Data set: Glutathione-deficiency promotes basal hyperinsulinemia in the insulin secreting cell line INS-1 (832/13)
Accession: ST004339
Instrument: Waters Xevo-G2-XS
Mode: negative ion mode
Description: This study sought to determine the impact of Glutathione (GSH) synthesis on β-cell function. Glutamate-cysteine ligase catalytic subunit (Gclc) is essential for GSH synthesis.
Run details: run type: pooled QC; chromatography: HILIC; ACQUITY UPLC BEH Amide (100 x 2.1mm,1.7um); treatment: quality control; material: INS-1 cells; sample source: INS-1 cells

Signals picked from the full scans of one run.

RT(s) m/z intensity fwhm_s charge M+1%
35 418.298 4.8e5 1 1 28
35 416.282 2.2e5 1 - -
35 121.029 1.6e5 1 - -
35 332.170 1.6e5 1 1 21
35 171.137 1.5e5 1 - -
35 410.236 1.4e5 1 1 23
35 228.069 1.4e5 1 - -
35 218.097 9.7e4 1 - -
35 362.234 6.5e5 1 1 16
35 365.343 2.1e5 1 - -
35 360.220 1.3e5 1 1 17
35 386.236 9.9e4 1 - -
36 865.507 1.3e7 2 1 59
36 841.506 8.6e6 2 1 54
36 867.518 7.9e6 2 1 35
36 865.803 6.0e5 1 - -
36 841.798 3.1e5 1 - -
36 839.490 2.5e5 2 1 43
36 857.538 2.2e5 2 1 34
36 843.814 2.0e5 1 - -
36 831.518 1.5e5 2 1 31
36 867.816 1.4e5 1 - -
36 866.048 1.4e5 1 - -
36 821.533 1.2e7 2 1 44
36 817.507 1.1e7 2 1 54
36 843.519 7.7e6 2 1 48
36 845.535 4.1e6 2 1 30
36 819.805 2.7e6 2 1 13
36 815.489 1.2e6 2 1 37
36 805.504 1.1e6 2 1 34
36 795.805 7.5e5 2 1 13
36 789.474 6.0e5 2 1 38
36 807.520 5.0e5 2 1 26
36 817.794 4.3e5 2 1 6
36 820.180 4.1e5 2 - -
36 821.189 3.5e5 2 - -
36 791.773 3.2e5 2 - -
36 809.536 2.4e5 2 1 28
36 833.534 2.1e5 2 1 32
36 796.044 1.4e5 1 1 69
36 818.029 1.0e5 1 - -
36 819.524 1.7e7 3 1 81
36 795.522 1.3e7 2 1 55
36 771.520 1.1e7 2 1 52
36 773.535 1.1e7 2 1 54
36 745.505 1.1e7 2 1 51
36 793.506 9.4e6 2 1 50
36 797.533 8.4e6 2 1 35
36 791.490 8.2e6 2 1 46
36 769.502 7.7e6 2 1 45
36 743.490 5.9e6 2 1 32
36 767.487 4.7e6 1 1 32
36 741.471 1.3e6 2 1 33
36 759.521 1.2e6 1 1 33
36 717.470 1.1e6 2 1 32
36 765.475 7.0e5 1 1 37
36 745.781 6.3e5 2 1 20
36 719.485 5.7e5 2 1 31
36 771.799 5.7e5 2 1 17
36 783.519 5.5e5 1 1 32
36 757.503 5.2e5 2 1 36
36 773.816 5.1e5 2 1 17
36 781.504 5.1e5 2 1 32
36 793.790 3.9e5 2 1 7
36 769.785 3.1e5 1 1 10
36 731.486 3.1e5 2 1 35
36 785.534 2.6e5 2 1 30
36 743.764 2.4e5 1 - -
36 715.454 2.0e5 2 1 37
36 811.548 1.8e5 2 1 34
36 772.030 1.6e5 2 1 50
36 767.770 1.4e5 1 - -
36 739.455 1.4e5 2 1 37
36 755.487 1.4e5 2 1 36
36 747.135 1.2e5 1 - -
36 794.021 1.1e5 1 - -
37 255.232 5.6e6 3 - -
37 746.004 1.5e5 2 1 47
37 774.044 1.1e5 2 1 64
37 283.263 6.0e6 3 1 16
37 281.247 2.1e6 4 1 14
37 303.232 4.4e5 3 1 17
37 327.232 2.9e5 3 1 20
37 280.235 1.8e5 4 - -
37 255.523 1.6e5 2 - -
37 283.570 1.4e5 2 - -
37 282.254 2.4e5 4 - -
39 277.216 1.3e5 2 1 18
39 269.249 1.0e5 4 1 17
40 253.217 4.7e5 2 1 13
40 255.235 5.7e6 2 1 29
40 533.456 1.7e5 2 1 27
40 241.216 2.1e5 2 1 14
41 227.201 1.8e6 2 1 12
41 225.184 9.9e4 2 1 12
42 804.533 1.7e5 4 - -
42 213.187 9.7e4 2 1 12
42 776.500 2.2e6 2 1 37
42 199.171 8.6e5 2 1 10
42 297.243 3.6e5 4 1 15
